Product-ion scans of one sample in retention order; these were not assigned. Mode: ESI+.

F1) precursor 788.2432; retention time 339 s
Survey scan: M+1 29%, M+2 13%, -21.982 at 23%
mass/charge: 154.060; 329.067; 329.083; 329.116; 482.113; 482.138; 482.159; 635.166; 635.209; 788.233
norm. int.: 8; 8; 8; 8; 51; 100; 65; 16; 16; 25

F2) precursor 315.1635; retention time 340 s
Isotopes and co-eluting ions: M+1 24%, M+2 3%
mass/charge: 120.006; 125.024; 134.017; 176.042; 184.099; 233.084
norm. int.: 9; 100; 17; 34; 75; 9

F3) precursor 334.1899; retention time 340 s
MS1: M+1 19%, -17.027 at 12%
mass/charge: 100.022; 104.998; 134.022; 146.019; 203.146; 334.185
norm. int.: 50; 50; 100; 50; 50; 50

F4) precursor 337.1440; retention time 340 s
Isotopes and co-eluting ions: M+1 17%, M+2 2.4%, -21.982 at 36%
mass/charge: 86.994; 125.024; 134.018; 158.020; 176.042; 184.090
norm. int.: 5; 100; 41; 11; 66; 85

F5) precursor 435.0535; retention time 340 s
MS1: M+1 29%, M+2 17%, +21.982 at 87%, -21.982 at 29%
mass/charge: 125.021; 128.954; 162.025; 176.035; 279.954; 279.973; 373.041
norm. int.: 22; 100; 11; 11; 11; 22; 11

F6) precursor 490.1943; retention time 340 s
mass/charge: 125.025; 128.951; 154.057; 162.025; 176.042; 184.095; 184.107; 300.040; 303.991; 329.080
norm. int.: 30; 10; 10; 10; 30; 100; 30; 10; 30; 20

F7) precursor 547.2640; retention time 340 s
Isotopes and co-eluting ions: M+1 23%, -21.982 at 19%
mass/charge: 128.953; 136.045; 154.055; 155.056; 176.031; 285.129; 361.037; 422.884
norm. int.: 11; 11; 100; 11; 11; 68; 11; 11

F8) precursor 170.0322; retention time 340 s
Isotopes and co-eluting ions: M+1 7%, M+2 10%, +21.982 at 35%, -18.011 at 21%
mass/charge: 170.110; 170.123
norm. int.: 100; 100

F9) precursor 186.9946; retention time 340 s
mass/charge: 104.988; 105.001
norm. int.: 100; 67

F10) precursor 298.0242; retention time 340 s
mass/charge: 86.997; 104.994; 134.018; 137.071; 155.987; 193.113; 198.018; 239.110
norm. int.: 3; 6; 100; 6; 3; 3; 3; 3

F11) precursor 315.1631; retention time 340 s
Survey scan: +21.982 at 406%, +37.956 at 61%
mass/charge: 86.993; 119.997; 125.022; 134.018; 146.926; 162.011; 162.032; 176.033; 176.052; 184.094
norm. int.: 8; 8; 100; 17; 8; 8; 8; 8; 8; 33

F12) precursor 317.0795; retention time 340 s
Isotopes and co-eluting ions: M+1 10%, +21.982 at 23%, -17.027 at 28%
mass/charge: 86.990; 119.999; 128.954; 134.015; 134.022; 158.029; 158.036; 164.029; 176.037
norm. int.: 13; 13; 26; 40; 66; 26; 13; 26; 100

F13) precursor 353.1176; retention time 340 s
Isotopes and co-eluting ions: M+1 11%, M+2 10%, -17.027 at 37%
mass/charge: 40.960; 125.025; 128.949; 129.960; 134.022; 140.990; 142.991; 184.090; 192.017; 200.074
norm. int.: 25; 25; 75; 25; 25; 50; 25; 50; 50; 100

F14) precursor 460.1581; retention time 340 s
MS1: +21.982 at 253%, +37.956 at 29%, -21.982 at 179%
mass/charge: 128.949; 134.013; 176.040; 307.069; 329.090; 329.100
norm. int.: 40; 20; 100; 20; 100; 60

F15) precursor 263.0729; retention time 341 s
mass/charge: 44.049; 87.053; 90.054; 132.073
norm. int.: 4; 4; 54; 100

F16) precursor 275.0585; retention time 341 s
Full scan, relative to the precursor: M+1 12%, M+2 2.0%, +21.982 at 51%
mass/charge: 62.980; 90.054; 120.000; 128.954; 128.968; 132.070; 134.015; 134.035; 164.036
norm. int.: 28; 11; 100; 37; 6; 17; 17; 6; 77

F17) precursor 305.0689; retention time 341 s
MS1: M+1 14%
mass/charge: 62.980; 120.002; 164.026
norm. int.: 5; 34; 100

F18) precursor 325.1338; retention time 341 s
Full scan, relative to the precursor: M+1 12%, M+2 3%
mass/charge: 125.011; 125.024; 162.102; 163.118; 164.026; 184.002; 184.090; 184.101
norm. int.: 44; 100; 15; 15; 15; 29; 44; 59

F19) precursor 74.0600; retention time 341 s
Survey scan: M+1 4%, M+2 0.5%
mass/charge: 42.032; 56.045; 57.035; 59.040
norm. int.: 50; 50; 50; 100

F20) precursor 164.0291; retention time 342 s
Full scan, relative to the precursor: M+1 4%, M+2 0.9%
mass/charge: 43.015; 44.019; 60.081; 62.983; 85.028; 87.035; 104.041; 104.096; 105.037; 119.996
norm. int.: 5; 5; 12; 100; 7; 12; 7; 5; 7; 5

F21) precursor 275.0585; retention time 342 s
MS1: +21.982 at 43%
mass/charge: 62.977; 112.113; 120.002; 128.945; 134.017; 164.026
norm. int.: 27; 9; 100; 9; 27; 62

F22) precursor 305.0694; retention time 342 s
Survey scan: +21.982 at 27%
mass/charge: 62.981; 120.003; 164.027
norm. int.: 9; 56; 100

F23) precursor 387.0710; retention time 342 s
mass/charge: 62.984; 120.002; 141.981; 162.111; 164.035; 246.024; 305.051; 305.068; 305.085
norm. int.: 10; 23; 5; 2; 100; 2; 2; 2; 5

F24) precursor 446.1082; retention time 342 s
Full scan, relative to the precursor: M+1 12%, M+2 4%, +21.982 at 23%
mass/charge: 119.999; 164.027; 305.065
norm. int.: 6; 100; 16

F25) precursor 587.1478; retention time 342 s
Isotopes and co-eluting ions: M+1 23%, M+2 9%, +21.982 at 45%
mass/charge: 164.029; 305.063; 402.058; 402.080; 446.107; 447.096; 468.097
norm. int.: 16; 27; 2; 4; 100; 2; 2

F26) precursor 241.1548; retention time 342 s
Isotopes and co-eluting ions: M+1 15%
mass/charge: 58.062; 70.064; 84.079; 98.972; 128.094; 128.107; 196.085; 196.098; 196.110
norm. int.: 50; 50; 50; 50; 50; 50; 50; 100; 100

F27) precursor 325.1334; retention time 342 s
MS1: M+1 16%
mass/charge: 125.016; 164.029; 184.006; 184.097
norm. int.: 96; 19; 38; 100

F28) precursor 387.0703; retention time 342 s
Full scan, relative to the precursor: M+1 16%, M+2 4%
mass/charge: 62.985; 120.003; 164.031; 184.006; 238.997; 305.070
norm. int.: 5; 17; 100; 3; 3; 3

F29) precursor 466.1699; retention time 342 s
mass/charge: 125.018; 136.035; 136.050; 154.053; 164.024; 184.008; 184.094; 281.018; 305.053; 335.075
norm. int.: 26; 8; 16; 16; 20; 4; 100; 4; 8; 8

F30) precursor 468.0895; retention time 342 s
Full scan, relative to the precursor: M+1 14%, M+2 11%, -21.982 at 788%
mass/charge: 125.027; 141.981; 164.027; 238.995; 283.026; 306.985; 327.036; 327.056; 334.000; 336.012
norm. int.: 15; 15; 22; 93; 36; 15; 15; 22; 15; 100

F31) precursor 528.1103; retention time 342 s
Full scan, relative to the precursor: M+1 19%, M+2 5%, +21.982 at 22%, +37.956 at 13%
mass/charge: 119.996; 125.011; 164.027; 305.070; 327.049; 335.996; 336.022; 387.069; 402.080; 446.107
norm. int.: 9; 9; 100; 83; 9; 18; 9; 26; 9; 68

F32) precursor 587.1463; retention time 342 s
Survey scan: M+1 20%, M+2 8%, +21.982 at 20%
mass/charge: 164.029; 305.070; 402.069; 446.107
norm. int.: 16; 25; 3; 100

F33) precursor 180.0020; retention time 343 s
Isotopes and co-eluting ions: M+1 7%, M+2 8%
mass/charge: 78.948; 134.065
norm. int.: 100; 100

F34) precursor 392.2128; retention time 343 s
mass/charge: 128.070; 130.080; 153.094; 170.090; 172.106; 189.140; 262.122; 272.168; 272.184
norm. int.: 100; 33; 33; 67; 33; 67; 33; 67; 67

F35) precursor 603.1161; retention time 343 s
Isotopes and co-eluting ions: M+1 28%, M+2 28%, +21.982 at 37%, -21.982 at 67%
mass/charge: 164.027; 179.987; 180.006; 180.019; 305.070; 321.036; 446.113; 462.064; 462.085; 559.097
norm. int.: 46; 11; 46; 23; 46; 34; 100; 45; 77; 23

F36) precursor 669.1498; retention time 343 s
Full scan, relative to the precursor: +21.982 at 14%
mass/charge: 164.027; 305.073; 387.067; 446.089; 550.122; 565.114; 587.148; 587.196; 609.122; 609.153
norm. int.: 14; 24; 17; 100; 10; 14; 23; 14; 14; 14

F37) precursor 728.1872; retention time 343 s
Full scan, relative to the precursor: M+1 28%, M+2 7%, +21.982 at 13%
mass/charge: 164.026; 164.036; 305.063; 444.716; 446.104; 587.145; 609.153; 728.180
norm. int.: 4; 4; 11; 2; 100; 29; 7; 21

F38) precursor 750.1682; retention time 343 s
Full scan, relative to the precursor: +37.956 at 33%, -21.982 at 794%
mass/charge: 468.094; 468.119; 565.081; 609.091; 609.111; 609.139; 609.163; 631.121; 706.144; 750.174
norm. int.: 80; 40; 60; 40; 80; 40; 100; 80; 100; 100

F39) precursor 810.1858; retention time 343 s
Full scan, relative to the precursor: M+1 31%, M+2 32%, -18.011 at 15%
mass/charge: 305.090; 446.069; 446.101; 528.113; 528.126; 587.155; 728.161; 728.215; 750.174; 750.201
norm. int.: 25; 25; 50; 38; 38; 72; 62; 50; 100; 50

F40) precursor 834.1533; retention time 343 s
mass/charge: 164.020; 446.107; 446.140; 552.056; 715.089; 728.108; 728.146; 772.136; 772.171; 772.211
norm. int.: 12; 50; 25; 25; 25; 25; 25; 50; 100; 50

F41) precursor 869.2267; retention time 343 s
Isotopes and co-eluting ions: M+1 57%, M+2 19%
mass/charge: 164.029; 305.065; 446.113; 468.094; 587.155; 587.210; 706.166; 728.203; 750.159; 750.201
norm. int.: 18; 6; 39; 6; 100; 6; 12; 80; 39; 30

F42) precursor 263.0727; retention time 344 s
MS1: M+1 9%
mass/charge: 44.048; 60.041; 90.058; 114.063; 115.050; 132.076; 204.101; 246.114; 246.134; 263.072
norm. int.: 2; 2; 39; 4; 4; 100; 6; 4; 4; 10

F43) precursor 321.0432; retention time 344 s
mass/charge: 119.997; 135.978; 164.029; 180.006
norm. int.: 18; 36; 36; 100

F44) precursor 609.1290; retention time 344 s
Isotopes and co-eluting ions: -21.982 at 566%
mass/charge: 336.030; 424.061; 433.029; 468.070; 468.100; 477.042; 521.064; 521.074; 565.087; 609.132
norm. int.: 48; 79; 63; 79; 100; 63; 63; 63; 63; 79

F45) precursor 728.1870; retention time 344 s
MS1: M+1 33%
mass/charge: 164.024; 305.061; 446.110; 565.101; 587.152; 609.139; 728.177
norm. int.: 4; 8; 100; 3; 17; 8; 16

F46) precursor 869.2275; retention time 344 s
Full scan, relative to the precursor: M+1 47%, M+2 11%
mass/charge: 164.029; 446.098; 446.119; 446.140; 587.152; 728.192; 750.128; 750.167; 750.194; 869.228
norm. int.: 5; 14; 29; 7; 79; 27; 12; 15; 12; 100

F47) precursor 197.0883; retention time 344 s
mass/charge: 152.068
norm. int.: 100

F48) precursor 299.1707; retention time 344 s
mass/charge: 95.058; 97.024; 133.067; 133.083; 136.059; 136.072; 150.102; 153.982; 167.121; 167.132
norm. int.: 40; 13; 13; 13; 26; 26; 100; 53; 40; 26

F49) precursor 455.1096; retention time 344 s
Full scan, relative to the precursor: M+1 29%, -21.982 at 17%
mass/charge: 120.000; 164.025; 173.036; 270.034; 305.073; 314.060; 314.072
norm. int.: 5; 15; 100; 5; 5; 25; 30

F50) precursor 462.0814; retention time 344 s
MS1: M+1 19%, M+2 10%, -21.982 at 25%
mass/charge: 97.031; 119.999; 135.974; 164.025; 180.004; 305.065; 305.077; 321.043; 341.011; 343.012
norm. int.: 3; 3; 6; 20; 100; 16; 10; 10; 3; 3

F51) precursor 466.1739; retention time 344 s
mass/charge: 125.019; 136.046; 154.067; 164.024; 164.040; 184.091; 281.006; 281.017; 335.084; 335.105
norm. int.: 55; 24; 76; 18; 6; 100; 6; 6; 18; 18

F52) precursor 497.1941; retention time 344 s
mass/charge: 164.034; 184.088; 337.148; 365.123; 408.181; 480.146; 480.174; 480.195; 497.190
norm. int.: 14; 28; 14; 14; 42; 42; 55; 42; 100

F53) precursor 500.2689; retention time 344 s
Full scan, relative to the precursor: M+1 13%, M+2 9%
mass/charge: 155.082; 268.160; 339.228; 367.234
norm. int.: 100; 67; 33; 67

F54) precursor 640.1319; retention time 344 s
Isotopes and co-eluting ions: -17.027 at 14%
mass/charge: 164.033; 305.060; 305.077; 446.113; 490.081; 552.042; 587.114; 587.165; 631.096; 631.142
norm. int.: 93; 69; 29; 100; 39; 19; 29; 19; 29; 19

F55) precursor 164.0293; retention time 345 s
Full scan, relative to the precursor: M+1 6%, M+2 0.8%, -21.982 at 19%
mass/charge: 43.016; 57.031; 60.082; 62.981; 87.032; 102.098; 119.997
norm. int.: 4; 4; 4; 100; 4; 4; 4

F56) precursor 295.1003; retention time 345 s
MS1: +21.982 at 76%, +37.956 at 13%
mass/charge: 84.039; 84.047; 120.002; 120.080; 131.059; 134.013; 160.986; 164.034; 166.082; 176.046
norm. int.: 40; 20; 20; 100; 20; 20; 20; 20; 20; 30

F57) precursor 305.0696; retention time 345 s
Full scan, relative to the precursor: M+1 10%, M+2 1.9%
mass/charge: 62.984; 120.003; 164.031
norm. int.: 9; 52; 100

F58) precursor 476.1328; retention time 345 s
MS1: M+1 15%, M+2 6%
mass/charge: 62.984; 120.003; 120.009; 133.076; 164.029; 173.033; 185.096; 335.074; 335.100
norm. int.: 5; 13; 10; 3; 100; 5; 3; 3; 10

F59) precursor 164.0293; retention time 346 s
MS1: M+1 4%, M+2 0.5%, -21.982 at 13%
mass/charge: 43.015; 60.083; 62.982; 104.040; 105.046; 119.999; 120.009; 164.029
norm. int.: 2; 2; 100; 2; 4; 2; 4; 2

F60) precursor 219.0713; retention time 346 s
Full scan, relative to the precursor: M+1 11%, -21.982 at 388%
mass/charge: 62.979; 62.983; 84.079; 219.071
norm. int.: 100; 50; 50; 50

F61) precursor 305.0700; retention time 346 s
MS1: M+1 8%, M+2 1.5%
mass/charge: 62.983; 120.005; 164.026
norm. int.: 14; 30; 100

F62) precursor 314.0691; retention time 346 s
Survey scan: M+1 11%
mass/charge: 62.976; 120.002; 164.022; 164.044; 173.029; 173.059
norm. int.: 7; 21; 14; 14; 100; 7

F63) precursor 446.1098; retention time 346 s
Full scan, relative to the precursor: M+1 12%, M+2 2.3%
mass/charge: 119.999; 164.029; 305.073
norm. int.: 8; 100; 17

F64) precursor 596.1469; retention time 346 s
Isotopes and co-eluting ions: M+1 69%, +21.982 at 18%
mass/charge: 164.018; 164.027; 164.040; 173.033; 305.036; 305.078; 314.080; 446.142; 455.115; 461.043
norm. int.: 7; 17; 3; 13; 3; 13; 27; 7; 100; 17

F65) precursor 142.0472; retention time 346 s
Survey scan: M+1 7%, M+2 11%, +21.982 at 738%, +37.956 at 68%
mass/charge: 85.072
norm. int.: 100

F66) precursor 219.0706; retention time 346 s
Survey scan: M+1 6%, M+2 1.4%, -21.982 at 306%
mass/charge: 84.086
norm. int.: 100

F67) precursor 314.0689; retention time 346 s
mass/charge: 120.003; 164.024; 172.503; 173.027
norm. int.: 11; 8; 4; 100

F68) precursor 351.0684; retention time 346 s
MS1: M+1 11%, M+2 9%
mass/charge: 125.024; 335.092; 335.108; 351.065
norm. int.: 13; 27; 27; 100

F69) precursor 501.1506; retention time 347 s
mass/charge: 164.031; 164.044; 173.033; 188.995; 189.007; 219.075; 241.050; 305.065; 338.049; 360.108
norm. int.: 25; 6; 6; 6; 6; 100; 6; 13; 6; 25

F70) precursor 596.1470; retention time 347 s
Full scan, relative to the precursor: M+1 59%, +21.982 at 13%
mass/charge: 164.026; 173.031; 305.065; 314.070; 411.068; 446.107; 446.142; 455.103; 461.067; 477.084
norm. int.: 8; 15; 5; 21; 5; 8; 5; 100; 5; 5

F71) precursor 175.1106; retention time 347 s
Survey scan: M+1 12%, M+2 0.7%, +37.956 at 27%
mass/charge: 60.054; 70.065; 112.074; 116.074
norm. int.: 2; 100; 2; 2

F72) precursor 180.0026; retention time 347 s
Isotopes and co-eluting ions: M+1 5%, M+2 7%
mass/charge: 70.065; 78.952
norm. int.: 100; 100

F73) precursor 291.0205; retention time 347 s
mass/charge: 116.013; 124.939; 137.020; 198.974; 273.003
norm. int.: 4; 8; 4; 100; 4

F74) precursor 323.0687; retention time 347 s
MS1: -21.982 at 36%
mass/charge: 164.038; 173.033; 181.997
norm. int.: 8; 100; 8

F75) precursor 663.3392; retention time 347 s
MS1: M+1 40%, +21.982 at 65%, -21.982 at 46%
mass/charge: 164.031; 165.028; 180.006; 305.058; 314.068; 381.113; 446.134; 455.095; 464.093; 661.279
norm. int.: 67; 33; 67; 33; 33; 33; 67; 67; 33; 100

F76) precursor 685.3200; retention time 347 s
mass/charge: 164.028; 263.142; 446.096; 446.131; 462.091; 607.296; 625.096; 641.276; 641.301; 685.326
norm. int.: 6; 9; 6; 6; 6; 6; 6; 9; 6; 100

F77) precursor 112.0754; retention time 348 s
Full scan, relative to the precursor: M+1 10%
mass/charge: 42.036
norm. int.: 100

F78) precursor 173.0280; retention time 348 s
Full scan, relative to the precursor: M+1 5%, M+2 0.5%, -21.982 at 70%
mass/charge: 86.060
norm. int.: 100

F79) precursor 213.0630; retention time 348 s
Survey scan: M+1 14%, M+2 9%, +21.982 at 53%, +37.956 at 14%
mass/charge: 123.088
norm. int.: 100

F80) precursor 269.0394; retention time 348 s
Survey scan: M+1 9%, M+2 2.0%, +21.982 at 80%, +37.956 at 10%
mass/charge: 93.045; 98.987; 104.997; 110.066; 115.029; 115.035; 176.989; 194.996; 195.008
norm. int.: 25; 50; 50; 50; 25; 25; 100; 50; 50

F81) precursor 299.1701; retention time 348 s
mass/charge: 95.059; 119.996; 123.085; 133.073; 136.069; 150.102; 153.982; 167.129; 198.968; 208.103
norm. int.: 25; 12; 12; 25; 25; 100; 74; 49; 12; 12

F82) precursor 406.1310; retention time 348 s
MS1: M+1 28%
mass/charge: 203.036; 203.056; 226.073; 233.009; 244.068; 305.080; 388.093; 388.113
norm. int.: 19; 19; 38; 19; 19; 57; 19; 100

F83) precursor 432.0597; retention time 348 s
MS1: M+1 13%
mass/charge: 102.046; 120.000; 120.007; 120.065; 164.029; 164.927; 198.972; 220.953; 273.010; 291.020
norm. int.: 3; 5; 5; 5; 28; 5; 56; 6; 5; 100

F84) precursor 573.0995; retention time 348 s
mass/charge: 164.029; 198.982; 291.016; 340.008; 340.027; 361.997; 362.015; 432.062; 481.059; 573.096
norm. int.: 14; 8; 61; 9; 9; 12; 11; 100; 8; 37

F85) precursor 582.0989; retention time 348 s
mass/charge: 164.028; 173.029; 291.016; 314.063; 314.085; 348.999; 370.992; 441.067; 490.054; 582.100
norm. int.: 17; 42; 42; 42; 25; 25; 34; 100; 25; 89

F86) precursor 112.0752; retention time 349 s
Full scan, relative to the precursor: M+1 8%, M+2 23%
mass/charge: 83.909
norm. int.: 100

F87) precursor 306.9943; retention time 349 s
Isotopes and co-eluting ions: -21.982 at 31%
mass/charge: 58.064; 120.008; 164.029; 165.030; 166.086; 214.931
norm. int.: 100; 100; 100; 100; 100; 100

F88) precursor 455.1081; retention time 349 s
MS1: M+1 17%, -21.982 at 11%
mass/charge: 120.000; 164.026; 173.028; 270.035; 270.053; 305.076; 314.070; 336.061; 411.077; 455.113
norm. int.: 3; 22; 100; 3; 3; 3; 31; 3; 3; 5

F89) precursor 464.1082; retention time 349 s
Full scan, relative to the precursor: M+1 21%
mass/charge: 120.007; 164.028; 164.037; 173.029; 179.995; 181.999; 182.008; 306.995; 314.070; 323.069
norm. int.: 3; 12; 3; 100; 3; 12; 6; 6; 6; 36

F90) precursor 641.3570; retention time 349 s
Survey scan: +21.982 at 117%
mass/charge: 164.020; 354.168; 354.179; 425.237; 425.257; 446.119; 453.244; 524.268; 524.313; 641.358
norm. int.: 6; 11; 11; 11; 11; 11; 32; 22; 11; 100

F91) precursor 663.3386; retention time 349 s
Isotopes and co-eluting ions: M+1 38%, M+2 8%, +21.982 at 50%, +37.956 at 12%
mass/charge: 164.017; 164.031; 180.002; 291.025; 305.071; 360.111; 406.143; 446.090; 462.079; 464.111
norm. int.: 50; 50; 100; 50; 50; 50; 50; 50; 50; 100

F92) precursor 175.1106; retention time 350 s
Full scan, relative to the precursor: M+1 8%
mass/charge: 60.056; 70.065; 83.062; 112.076
norm. int.: 5; 100; 6; 3

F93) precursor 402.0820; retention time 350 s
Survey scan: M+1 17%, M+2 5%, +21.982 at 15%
mass/charge: 62.981; 78.957; 120.000; 125.079; 136.063; 164.029; 217.046; 261.047; 305.056; 305.078
norm. int.: 7; 3; 14; 3; 3; 100; 3; 7; 7; 7

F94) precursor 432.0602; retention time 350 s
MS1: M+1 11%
mass/charge: 120.000; 120.009; 120.065; 164.027; 164.928; 198.976; 220.955; 273.000; 291.020; 313.040
norm. int.: 4; 6; 4; 24; 4; 82; 6; 4; 100; 4

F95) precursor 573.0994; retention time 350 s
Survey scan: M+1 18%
mass/charge: 164.029; 198.970; 291.022; 305.070; 317.959; 340.000; 340.011; 362.004; 432.068; 481.064
norm. int.: 39; 15; 85; 12; 9; 9; 29; 23; 100; 15

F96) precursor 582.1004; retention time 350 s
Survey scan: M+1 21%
mass/charge: 164.031; 173.029; 198.988; 291.025; 314.077; 349.017; 370.992; 432.065; 441.037; 441.076
norm. int.: 17; 42; 17; 82; 34; 25; 34; 25; 33; 100

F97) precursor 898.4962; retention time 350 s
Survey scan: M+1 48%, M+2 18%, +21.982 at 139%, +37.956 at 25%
mass/charge: 641.336; 641.361; 692.377; 692.402; 710.351; 710.400; 781.391; 781.434; 895.655; 898.504
norm. int.: 3; 7; 4; 3; 4; 6; 4; 6; 4; 100

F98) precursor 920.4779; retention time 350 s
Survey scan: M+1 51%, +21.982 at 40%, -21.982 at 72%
mass/charge: 164.033; 180.000; 843.107; 898.437; 898.470; 898.521; 898.550; 917.529; 917.614; 920.485
norm. int.: 1; 1; 1; 1; 2; 1; 1; 1; 1; 100

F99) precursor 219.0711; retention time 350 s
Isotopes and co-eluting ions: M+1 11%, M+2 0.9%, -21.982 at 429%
mass/charge: 84.085; 203.134
norm. int.: 100; 100

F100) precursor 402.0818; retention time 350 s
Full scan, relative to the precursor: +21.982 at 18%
mass/charge: 120.008; 164.029; 165.033; 195.016; 195.035; 238.999; 261.033; 261.054; 305.061; 305.080
norm. int.: 18; 100; 3; 3; 3; 3; 6; 3; 11; 8

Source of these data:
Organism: Homo sapiens
Instrument: ABI Sciex 6600 TripleTOF
Strain: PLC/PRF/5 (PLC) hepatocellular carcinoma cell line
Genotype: circLARP2 knockout
Material: Cultured cells
This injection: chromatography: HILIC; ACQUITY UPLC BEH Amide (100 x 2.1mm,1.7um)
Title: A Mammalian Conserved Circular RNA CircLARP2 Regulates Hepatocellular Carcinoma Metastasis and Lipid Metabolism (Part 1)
